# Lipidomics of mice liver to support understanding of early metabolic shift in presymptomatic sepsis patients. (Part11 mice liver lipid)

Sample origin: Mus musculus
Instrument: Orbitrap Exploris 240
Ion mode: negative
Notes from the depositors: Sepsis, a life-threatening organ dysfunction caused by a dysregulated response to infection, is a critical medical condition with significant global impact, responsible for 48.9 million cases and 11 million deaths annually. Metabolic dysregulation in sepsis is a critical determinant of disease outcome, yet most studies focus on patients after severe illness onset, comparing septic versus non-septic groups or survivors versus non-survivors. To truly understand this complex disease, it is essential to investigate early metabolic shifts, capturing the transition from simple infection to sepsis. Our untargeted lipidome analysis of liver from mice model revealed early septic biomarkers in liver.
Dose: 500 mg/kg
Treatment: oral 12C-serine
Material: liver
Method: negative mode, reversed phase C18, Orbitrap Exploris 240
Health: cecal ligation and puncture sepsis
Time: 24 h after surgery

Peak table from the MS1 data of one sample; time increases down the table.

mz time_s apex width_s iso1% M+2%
449.312 447 7.3e4 12 - -
1034.541 447 5.7e4 4 - -
514.164 447 5.7e4 5 - -
886.490 448 1.4e5 7 64 -
902.505 448 1.2e5 9 - -
1054.455 448 1.1e5 7 69 -
926.501 448 1.1e5 5 - -
929.537 448 1.1e5 5 - -
966.555 448 1.1e5 6 - -
1004.519 448 7.5e4 9 - -
815.505 448 6.9e4 5 - -
347.020 448 6.8e4 8 - -
901.501 448 6.6e4 3 - -
1057.549 448 5.7e4 5 - -
833.512 448 1.3e5 5 - -
951.499 448 1.3e5 17 - -
872.485 448 1.3e5 4 - -
991.500 448 1.2e5 4 - -
873.494 448 1.2e5 7 - -
992.479 448 9.5e4 10 - -
1069.497 448 7.5e4 4 - -
975.456 448 7.2e4 4 - -
1049.442 448 6.6e4 5 - -
767.531 448 6.2e4 5 - -
864.573 449 2.7e5 8 - -
570.466 449 2.0e5 4 - -
597.484 449 1.0e5 4 - -
933.454 449 9.9e4 9 - -
990.485 449 9.2e4 5 - -
734.534 449 8.9e4 3 - -
895.485 449 8.5e4 4 - -
940.474 449 7.4e4 7 - -
903.507 450 1.1e5 7 - -
572.463 450 1.0e5 3 - -
1061.477 450 9.8e4 5 - -
1130.462 450 9.8e4 5 - -
833.189 450 8.9e4 6 - -
950.492 450 2.5e5 16 - -
1068.494 450 1.3e5 5 - -
949.500 450 9.8e4 6 - -
1063.481 450 8.2e4 3 - -
1018.486 450 7.4e4 10 - -
865.579 451 1.4e5 7 - -
938.476 451 8.3e4 5 - -
1002.509 452 1.0e5 6 - -
994.494 452 9.5e4 9 - -
201.071 452 1.9e5 13 - -
817.159 452 8.7e4 5 - -
747.135 453 1.4e5 7 - -
803.689 454 1.4e5 12 - -
203.074 454 2.1e5 13 - -
377.273 454 1.6e5 29 - -
937.542 454 1.3e5 18 - -
227.492 454 1.0e5 12 - -
870.492 454 8.8e4 10 - -
200.644 455 2.5e5 10 - -
200.894 455 1.2e5 10 - -
227.496 455 1.0e5 12 - -
235.926 456 2.1e5 6 - -
206.966 456 1.1e5 6 - -
870.602 456 9.8e4 6 - -
200.637 456 9.6e4 12 - -
445.238 457 8.5e4 10 - -
595.101 458 1.9e5 8 - -
936.539 458 2.7e5 15 - -
1007.536 458 2.7e5 4 58 -
993.487 458 2.4e5 12 - -
836.545 458 1.7e5 10 - -
989.493 458 1.7e5 13 - -
948.495 458 1.6e5 25 - -
918.541 458 1.2e5 15 - -
952.493 458 1.2e5 16 - -
522.195 458 1.1e5 6 - -
200.888 458 8.6e4 8 - -
596.102 459 1.2e5 6 - -
985.529 459 8.8e4 8 - -
507.293 459 7.9e4 7 - -
1018.485 460 1.3e5 10 - -
991.487 460 1.2e5 8 - -
939.479 460 9.1e4 7 - -
565.281 460 1.1e5 11 - -
535.288 460 9.1e4 6 - -
947.492 460 9.1e4 5 - -
417.207 460 8.2e4 9 - -
300.013 460 8.2e4 15 - -
920.562 460 5.5e4 12 - -
887.528 461 2.5e5 15 55 -
922.494 461 2.5e5 8 46 -
917.543 461 2.5e5 15 - -
1062.477 461 2.4e5 10 47 -
1006.523 461 1.7e5 6 - -
984.528 461 1.5e5 8 - -
465.247 461 1.0e5 18 - -
863.520 461 8.2e4 5 - -
1068.493 462 2.6e5 7 56 19
954.510 462 2.4e5 8 55 -
990.484 462 1.6e5 8 - -
1016.483 462 1.6e5 15 73 -
928.505 462 1.5e5 5 49 40
1032.531 462 1.4e5 12 - -
1130.463 462 1.3e5 8 69 -
1006.460 462 9.7e4 5 - -
1046.495 462 8.8e4 7 - -
766.538 462 8.5e4 8 - -
945.494 462 7.5e4 5 - -
686.484 462 5.0e4 4 - -
938.475 462 1.2e5 8 - -
1058.467 462 8.1e4 5 - -
313.054 462 7.6e4 7 - -
222.985 462 7.1e4 12 - -
257.955 462 7.1e4 5 - -
1085.477 462 6.7e4 5 87 -
1136.484 462 6.1e4 6 - -
225.002 462 5.8e4 7 - -
918.483 462 5.4e4 7 - -
300.003 462 5.2e4 7 - -
1080.457 462 5.2e4 6 - -
862.516 463 1.5e5 8 - -
944.489 463 7.3e4 17 - -
318.937 463 5.7e4 7 - -
1114.483 463 5.4e4 4 - -
1078.457 463 5.0e4 7 - -
204.974 463 1.7e5 10 - -
949.505 463 1.2e5 9 - -
254.956 463 9.5e4 5 - -
956.519 463 7.2e4 10 - -
467.189 463 5.5e4 7 - -
203.978 463 5.1e4 10 - -
208.977 464 1.4e5 55 - -
318.023 464 9.3e4 9 - -
1084.473 464 8.6e4 7 - -
1095.511 464 7.6e4 18 - -
248.900 464 6.7e4 7 - -
857.516 464 5.7e4 8 - -
460.104 464 5.4e4 5 - -
239.949 465 2.2e5 5 - -
239.903 465 1.1e5 47 - -
1033.548 465 1.1e5 13 85 -
271.921 465 1.1e5 4 - -
440.888 465 8.3e4 7 - -
1015.509 465 8.1e4 12 - -
281.950 465 6.9e4 13 - -
626.252 465 6.6e4 7 - -
1010.544 465 6.5e4 7 76 -
231.918 465 5.5e4 3 - -
1146.446 465 5.4e4 5 - -
912.537 465 2.0e5 13 - -
942.555 465 1.7e5 13 - -
1088.492 465 1.6e5 8 56 -
980.523 465 1.1e5 7 - -
1156.479 465 8.5e4 14 62 -
1058.538 465 6.6e4 7 - -
978.506 465 5.9e4 13 - -
212.946 465 5.5e4 10 - -
258.952 465 5.2e4 10 - -
1094.507 466 1.9e5 12 - -
1162.492 466 8.9e4 5 - -
768.554 466 8.3e4 12 - -
222.028 466 7.9e4 12 - -
976.509 466 7.6e4 10 - -
944.557 466 7.5e4 12 - -
348.984 466 7.4e4 8 - -
830.499 466 7.0e4 6 - -
761.581 466 6.7e4 10 59 -
982.530 466 6.0e4 15 - -
776.545 466 5.5e4 6 - -
894.545 466 5.2e4 7 - -
820.549 467 2.7e5 22 - -
990.551 467 1.1e5 11 - -
889.535 467 5.0e4 14 - -
845.565 467 2.3e5 14 42 -
880.592 467 6.8e4 13 - -
1110.480 467 5.8e4 14 - -
970.499 467 5.1e4 7 - -
913.545 468 1.5e5 13 72 -
975.518 468 5.9e4 11 - -
1496.071 469 1.7e5 8 71 33
821.551 469 1.1e5 20 - -
943.559 469 1.0e5 14 - -
962.554 469 9.5e4 8 62 -
580.494 469 9.0e4 5 - -
1042.494 469 8.0e4 18 86 -
860.437 469 6.8e4 10 - -
797.534 469 5.7e4 8 - -
231.932 469 2.2e5 39 - -
881.541 469 1.7e5 11 45 -
873.493 469 1.6e5 9 - -
977.510 469 5.8e4 10 - -
886.441 470 1.8e5 10 46 48
832.588 470 1.1e5 12 - -
930.441 470 5.6e4 7 - -
202.073 470 5.2e4 6 - -
823.482 471 2.4e5 21 - -
798.464 471 1.4e5 11 - -
1005.443 471 1.2e5 10 - -
981.529 471 8.5e4 7 - -
991.554 471 5.4e4 13 - -
739.424 471 1.5e5 8 - -
828.493 471 1.4e5 12 - -
926.430 471 1.3e5 11 54 -
925.440 471 1.0e5 8 - -
950.463 471 9.7e4 8 - -
854.485 471 7.8e4 7 - -
894.431 471 6.9e4 5 - -
743.138 471 6.4e4 8 61 -
1067.415 471 6.4e4 14 - -
773.533 472 2.3e5 8 - -
998.424 472 2.3e5 11 57 26
858.452 472 1.9e5 11 48 -
920.476 472 1.3e5 11 - -
739.580 472 8.7e4 7 - -
892.431 472 7.8e4 9 - -
1044.498 472 5.7e4 7 - -
901.485 473 2.3e5 8 - -
883.434 473 1.9e5 8 89 -
801.503 473 1.1e5 10 - -
929.432 473 1.1e5 8 - -
997.421 473 9.4e4 7 - -
838.431 473 9.0e4 7 - -
1019.500 473 8.9e4 12 - -
920.426 473 8.8e4 10 - -
1087.489 473 7.4e4 12 - -
880.436 473 6.1e4 12 - -
994.421 473 5.4e4 6 - -
1162.496 473 5.3e4 6 - -
1059.394 473 5.1e4 3 - -
852.491 473 2.5e5 9 62 -
797.469 473 1.7e5 11 - -
1006.448 473 6.1e4 8 - -
988.462 473 5.3e4 7 - -
493.361 473 5.0e4 9 - -
1004.440 474 2.1e5 12 - -
942.470 474 1.4e5 11 85 -
1066.411 474 1.3e5 12 - -
864.453 474 9.2e4 16 68 -
921.479 474 9.1e4 9 64 -
891.467 474 8.2e4 22 - -
915.539 474 7.4e4 11 - -
1134.398 474 7.4e4 9 69 -
799.468 474 6.6e4 7 - -
1072.428 475 9.9e4 10 48 -
942.409 475 8.2e4 12 69 -
522.195 475 6.8e4 8 - -
928.423 475 6.7e4 10 - -
881.439 475 5.3e4 5 - -
1034.556 475 5.1e4 5 - -
982.445 476 8.1e4 10 - -
318.023 476 7.2e4 41 - -
300.003 476 5.0e4 16 - -
254.957 477 1.6e5 14 - -
248.960 477 1.0e5 96 - -
467.189 477 6.8e4 20 - -
507.294 477 6.4e4 14 - -
362.934 477 5.6e4 12 - -
440.888 477 1.2e5 13 - -
211.949 477 9.3e4 22 - -
300.013 477 6.6e4 16 - -
496.103 477 5.2e4 11 - -
434.872 478 8.4e4 14 - -
222.985 478 6.9e4 14 - -
854.524 478 6.5e4 15 - -
836.581 479 1.5e5 9 50 -
261.892 479 1.2e5 14 - -
257.819 479 1.0e5 13 - -
209.834 479 8.3e4 18 - -
494.106 479 1.2e5 12 - -
570.846 479 7.1e4 10 - -
223.839 479 6.9e4 12 - -
321.904 479 5.1e4 13 - -
1040.121 480 2.0e5 7 83 -
512.166 480 1.8e5 18 - -
1050.153 480 1.4e5 8 - -
255.822 480 1.2e5 12 - -
313.968 480 5.8e4 14 - -
1085.409 480 5.7e4 9 - -
246.965 480 5.0e4 12 - -
1022.426 480 5.0e4 13 - -
1042.120 481 2.4e5 7 68 34
1051.154 481 1.5e5 7 89 55
1032.092 481 1.2e5 6 75 74
916.472 481 1.1e5 14 - -
1031.094 481 9.4e4 6 - -
1160.414 481 9.3e4 11 67 -
263.889 481 8.2e4 14 - -
1030.093 481 7.8e4 6 - -
502.859 481 7.7e4 14 - -
1046.428 481 7.6e4 12 - -
1009.464 481 6.7e4 9 - -
626.253 481 6.6e4 12 - -
892.469 481 6.4e4 13 - -
456.131 481 6.1e4 9 - -
1155.401 481 5.2e4 6 - -
1030.455 482 2.7e5 11 - -
504.135 482 1.7e5 12 - -
927.501 482 1.3e5 9 - -
1020.222 482 1.2e5 7 - -
1098.444 482 1.1e5 9 63 -
890.462 482 1.1e5 22 - -
902.501 482 8.4e4 24 - -
968.422 482 8.1e4 11 - -
954.435 482 7.5e4 22 - -
508.876 482 6.4e4 12 - -
387.097 482 6.1e4 8 - -
941.205 482 2.1e5 8 81 97
968.224 482 1.8e5 6 75 71
1092.426 482 1.6e5 10 52 -
978.440 482 1.0e5 12 - -
742.540 482 9.6e4 9 48 -
347.020 482 7.8e4 29 - -
1062.473 482 7.7e4 14 - -
674.497 482 7.1e4 7 - -
1056.456 482 6.9e4 8 - -
984.457 482 6.5e4 12 - -
1036.409 482 5.7e4 9 - -
1014.478 482 5.3e4 11 - -
1071.181 482 5.3e4 5 - -
880.504 482 5.2e4 7 - -
1019.221 483 9.6e4 9 - -
1023.437 483 8.5e4 10 - -
461.116 483 5.8e4 9 - -
970.499 483 5.7e4 15 - -
240.059 483 5.4e4 9 - -
884.469 484 2.4e5 10 47 -
1024.439 484 2.2e5 11 54 29
223.028 484 2.1e5 12 - -
776.521 484 1.7e5 10 49 -
824.482 484 1.5e5 19 41 -
1031.459 484 1.5e5 11 - -
946.493 484 1.4e5 10 61 -
827.518 484 1.0e5 9 - -
231.918 484 9.8e4 11 - -
1020.429 484 8.9e4 9 - -
297.047 484 8.0e4 9 - -
1082.398 484 6.0e4 9 - -
1108.399 484 5.3e4 10 - -
1114.416 484 5.2e4 8 63 -
849.494 484 2.6e5 15 - -
878.505 484 2.4e5 11 55 -
968.484 484 1.6e5 11 72 -
909.450 484 1.2e5 11 - -
976.482 484 1.1e5 7 42 -
1047.437 484 6.1e4 11 - -
1150.384 484 5.5e4 11 - -
239.949 485 2.2e5 16 - -
225.897 485 1.8e5 11 - -
229.920 485 1.8e5 13 - -
952.439 485 1.7e5 10 52 -
910.455 485 1.2e5 12 77 -
955.552 485 1.1e5 7 50 -
994.486 485 1.1e5 11 - -
917.481 485 1.0e5 8 - -
979.452 485 9.3e4 9 - -
1008.462 485 8.0e4 10 - -
946.440 485 8.0e4 11 75 -
920.563 485 7.6e4 17 71 -
227.894 485 7.3e4 7 - -
951.456 485 7.1e4 11 - -
606.510 485 6.8e4 7 - -
955.447 485 5.6e4 12 - -
1154.396 485 5.4e4 11 - -
1076.448 485 5.3e4 13 - -
928.505 485 5.3e4 12 - -
1222.384 485 5.2e4 9 - -
848.539 485 5.2e4 8 - -
305.215 485 5.0e4 16 - -
898.503 486 1.7e5 10 48 -
513.169 486 5.0e4 12 - -
796.597 486 1.4e5 10 - -
927.561 486 1.1e5 9 - -
1017.523 487 7.5e4 7 51 -
869.166 487 7.2e4 7 75 91
940.548 487 7.1e4 12 - -
291.200 487 6.8e4 35 - -
865.591 488 1.8e5 10 52 20
906.449 488 7.9e4 16 - -
969.427 488 6.1e4 17 - -
362.875 488 5.8e4 49 - -
421.226 488 2.0e5 16 - -
922.578 488 1.0e5 10 - -
862.597 488 1.0e5 9 57 -
833.189 488 9.6e4 7 68 72
789.144 488 6.9e4 7 - -
299.919 488 6.6e4 29 - -
1012.456 488 6.3e4 12 - -
309.174 488 5.9e4 20 - -
928.565 488 5.7e4 9 - -
746.137 489 2.4e5 8 46 20
836.435 489 7.2e4 11 - -
1467.113 489 6.4e4 6 127 -
787.574 489 6.4e4 7 63 -
293.178 489 5.0e4 39 - -
714.572 490 2.1e5 10 - -
728.523 490 9.1e4 7 - -
277.184 490 8.0e4 13 - -
986.394 490 6.3e4 12 - -
1111.403 490 6.3e4 14 - -
814.482 490 5.7e4 5 - -
390.870 490 5.5e4 5 - -
773.467 490 1.5e5 11 - -
1433.031 490 1.1e5 7 - -
